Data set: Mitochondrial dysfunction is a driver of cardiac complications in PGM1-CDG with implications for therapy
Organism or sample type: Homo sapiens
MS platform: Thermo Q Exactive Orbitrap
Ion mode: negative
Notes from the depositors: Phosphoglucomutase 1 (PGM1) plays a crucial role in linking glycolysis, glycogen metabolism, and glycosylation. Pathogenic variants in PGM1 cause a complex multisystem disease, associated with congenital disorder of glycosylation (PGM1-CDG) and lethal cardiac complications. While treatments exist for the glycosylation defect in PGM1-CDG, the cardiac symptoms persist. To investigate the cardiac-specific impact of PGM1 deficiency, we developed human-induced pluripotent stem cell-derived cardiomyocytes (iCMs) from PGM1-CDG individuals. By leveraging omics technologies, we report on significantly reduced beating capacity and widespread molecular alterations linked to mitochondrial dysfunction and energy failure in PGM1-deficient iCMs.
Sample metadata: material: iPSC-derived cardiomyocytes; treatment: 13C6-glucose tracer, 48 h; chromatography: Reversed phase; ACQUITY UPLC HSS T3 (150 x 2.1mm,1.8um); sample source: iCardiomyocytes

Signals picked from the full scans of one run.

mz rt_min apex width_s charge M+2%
166.835 8.50 1.8e6 23 - -
216.093 8.50 1.7e6 26 - -
218.090 8.50 1.2e6 26 - -
180.860 8.50 4.7e5 25 - -
164.839 8.51 4.1e6 19 - -
127.874 8.51 3.6e6 12 - -
72.943 8.52 7.0e6 8 - -
166.836 8.52 1.2e6 24 - -
127.874 8.55 3.2e6 12 - -
130.944 8.57 3.3e6 13 - -
168.832 8.58 6.2e5 24 - -
164.838 8.59 1.3e6 19 - -
132.946 8.61 8.9e6 8 - -
135.895 8.61 6.1e6 10 - -
197.808 8.61 6.1e6 9 - -
132.900 8.61 2.7e6 10 - -
72.943 8.62 9.5e6 3 - -
195.811 8.63 4.9e6 9 - -
70.946 8.65 1.1e7 9 - -
132.946 8.65 1.1e7 2 - -
116.929 8.65 9.6e6 5 - -
197.808 8.65 8.1e6 2 - -
134.943 8.66 3.8e6 9 - -
245.043 8.69 6.2e6 6 1 2
132.946 8.70 1.3e7 4 - -
135.895 8.70 9.1e6 5 - -
78.959 8.70 5.3e6 12 - -
164.839 8.70 3.1e6 3 - -
343.019 8.70 5.8e5 5 - -
195.811 8.71 8.3e6 4 - -
72.943 8.72 1.1e7 7 - -
146.028 8.72 1.1e6 10 - -
214.113 8.72 6.2e5 20 - -
70.946 8.73 1.2e7 9 - -
132.900 8.73 4.3e6 5 - -
225.840 8.73 2.0e6 19 - -
189.864 8.73 1.4e6 41 - -
204.088 8.73 1.3e6 6 - -
105.019 8.73 6.3e5 27 - -
136.899 8.73 5.4e5 10 - -
176.936 8.74 7.1e6 5 - -
227.837 8.74 1.3e6 17 - -
70.946 8.75 1.2e7 2 - -
134.897 8.75 7.6e5 10 - -
308.098 8.75 6.0e5 5 - -
197.808 8.76 1.3e7 8 - -
330.132 8.76 7.2e5 50 - -
78.959 8.77 1.2e7 4 - -
72.943 8.77 1.2e7 14 - -
399.948 8.77 1.7e6 25 1 64
135.895 8.78 1.0e7 5 - -
195.811 8.79 1.1e7 9 - -
199.805 8.79 6.9e6 12 - -
155.866 8.79 1.2e6 29 - -
174.947 8.80 5.5e5 20 - -
196.895 8.82 1.2e7 7 - -
447.818 8.82 5.8e5 12 - -
197.895 8.83 1.3e6 7 1 -
156.991 8.83 8.2e5 7 - -
193.035 8.83 5.1e5 17 - -
390.899 8.84 8.2e6 8 - -
119.035 8.84 6.0e6 7 - -
586.854 8.84 2.1e6 7 - -
158.925 8.84 1.5e6 9 - -
684.830 8.84 9.0e5 6 - -
294.927 8.84 7.5e5 8 - -
488.877 8.85 3.6e6 8 - -
706.812 8.85 5.1e5 10 - -
132.900 8.86 5.3e6 10 - -
137.892 8.86 3.9e6 18 - -
153.869 8.86 2.0e6 28 - -
191.020 8.86 1.9e6 11 1 -
138.890 8.86 9.7e5 16 - -
159.965 8.86 5.2e5 8 - -
150.890 8.86 5.2e5 23 - -
146.046 8.87 1.3e7 2 - -
510.860 8.87 1.5e6 13 - -
195.051 8.87 1.2e6 29 1 -
162.839 8.87 7.7e5 16 - -
98.967 8.87 7.5e5 34 - -
197.808 8.88 1.3e7 10 - -
173.057 8.88 2.4e6 4 1 -
122.907 8.88 1.6e6 6 - -
140.917 8.88 9.6e5 5 - -
608.836 8.88 8.4e5 12 - -
326.064 8.88 7.3e5 5 - -
290.088 8.88 5.7e5 4 - -
236.799 8.89 2.0e6 11 - -
167.834 8.89 1.8e6 13 - -
228.803 8.89 1.5e6 11 - -
231.803 8.89 1.5e6 11 - -
232.801 8.89 1.4e6 11 - -
233.800 8.89 1.3e6 11 - -
230.801 8.89 1.1e6 11 - -
188.866 8.89 1.0e6 45 - -
233.803 8.89 8.6e5 11 - -
236.804 8.89 8.5e5 11 - -
238.801 8.89 8.5e5 11 - -
164.838 8.89 8.4e5 3 - -
116.035 8.89 8.3e5 8 - -
232.082 8.89 7.9e5 5 - -
235.800 8.89 7.6e5 11 - -
238.796 8.89 6.9e5 11 - -
232.799 8.89 6.9e5 11 - -
176.894 8.89 6.1e5 5 - -
224.843 8.89 5.4e5 14 - -
236.796 8.89 4.6e5 11 - -
412.882 8.90 3.0e6 19 - -
164.839 8.90 2.5e6 3 - -
287.840 8.90 6.3e5 26 - -
314.905 8.91 2.9e6 22 - -
147.049 8.91 7.9e5 6 1 -
203.098 8.92 8.5e5 11 - -
256.160 8.93 9.7e6 8 1 64
74.940 8.93 4.8e6 10 - -
260.154 8.93 1.1e6 8 1 -
128.035 8.96 6.3e6 3 - -
89.024 8.98 5.7e6 2 - -
204.092 8.98 1.7e6 11 1 -
180.860 8.98 4.7e5 12 - -
165.837 8.99 4.9e6 5 - -
144.035 8.99 6.8e5 8 - -
420.226 8.99 6.2e5 9 1 54
253.101 8.99 4.8e5 7 - -
200.098 9.00 1.5e7 11 1 70
162.843 9.00 3.3e6 12 - -
94.925 9.00 1.2e6 9 - -
418.229 9.00 5.1e5 8 1 -
154.928 9.01 3.9e6 11 - -
166.835 9.01 1.2e6 12 - -
166.837 9.01 8.1e5 12 - -
198.918 9.01 6.8e5 12 - -
136.892 9.02 1.3e7 3 - -
195.811 9.02 1.1e7 3 - -
164.839 9.03 2.9e6 9 - -
234.802 9.03 2.2e6 11 - -
92.928 9.03 1.7e6 9 - -
274.887 9.03 4.6e5 6 - -
216.928 9.04 4.1e6 12 - -
156.925 9.04 1.3e6 12 - -
195.811 9.05 1.6e7 3 1 -
252.880 9.05 2.6e6 3 - -
249.881 9.05 1.9e6 3 - -
187.072 9.05 1.1e6 5 - -
251.881 9.05 9.9e5 3 - -
248.880 9.05 9.6e5 3 - -
160.842 9.05 7.8e5 17 - -
336.887 9.05 5.4e5 8 - -
434.864 9.05 4.9e5 9 - -
532.841 9.05 4.8e5 11 - -
135.895 9.06 1.1e7 6 1 -
164.012 9.06 7.0e6 5 1 -
196.895 9.06 4.0e6 3 - -
130.944 9.06 3.3e6 6 - -
201.802 9.06 2.2e6 5 - -
250.880 9.06 1.8e6 4 - -
246.882 9.06 1.6e6 3 - -
254.883 9.06 1.1e6 3 - -
193.816 9.06 9.8e5 5 - -
254.878 9.06 8.3e5 3 - -
148.980 9.06 6.8e5 7 - -
252.877 9.06 6.6e5 3 - -
251.878 9.06 5.2e5 3 - -
253.878 9.06 4.8e5 3 - -
125.001 9.07 1.6e7 2 1 42
187.001 9.07 6.7e6 3 - -
399.948 9.07 1.7e6 6 1 68
196.895 9.08 4.8e6 9 - -
87.009 9.09 2.9e6 5 - -
141.017 9.09 2.2e6 6 - -
243.968 9.09 1.2e6 11 - -
197.895 9.09 5.3e5 10 - -
171.028 9.10 3.0e6 5 - -
130.944 9.11 3.1e6 3 - -
71.014 9.11 6.6e5 14 - -
188.950 9.12 5.4e5 12 - -
235.973 9.14 1.2e6 7 - -
129.032 9.14 1.0e6 5 - -
87.009 9.15 3.5e6 3 - -
128.033 9.15 3.0e6 6 - -
203.083 9.15 1.0e6 17 1 -
217.012 9.15 5.3e5 11 - -
218.067 9.16 9.3e6 4 - -
212.075 9.16 3.9e6 5 - -
141.017 9.17 3.6e6 4 - -
187.001 9.18 1.2e7 7 - -
130.944 9.18 3.6e6 4 - -
228.960 9.18 1.8e6 10 1 -
352.197 9.18 5.4e5 18 - -
78.959 9.19 5.6e6 4 - -
135.895 9.19 3.4e6 8 - -
218.067 9.20 1.2e7 2 1 2
116.929 9.20 9.5e6 8 - -
128.033 9.20 3.6e6 2 1 -
129.032 9.20 2.0e6 3 - -
128.020 9.20 6.1e5 2 - -
325.007 9.21 5.3e5 14 - -
225.966 9.22 8.2e5 10 - -
187.001 9.23 1.4e7 11 1 -
115.921 9.24 1.2e7 13 - -
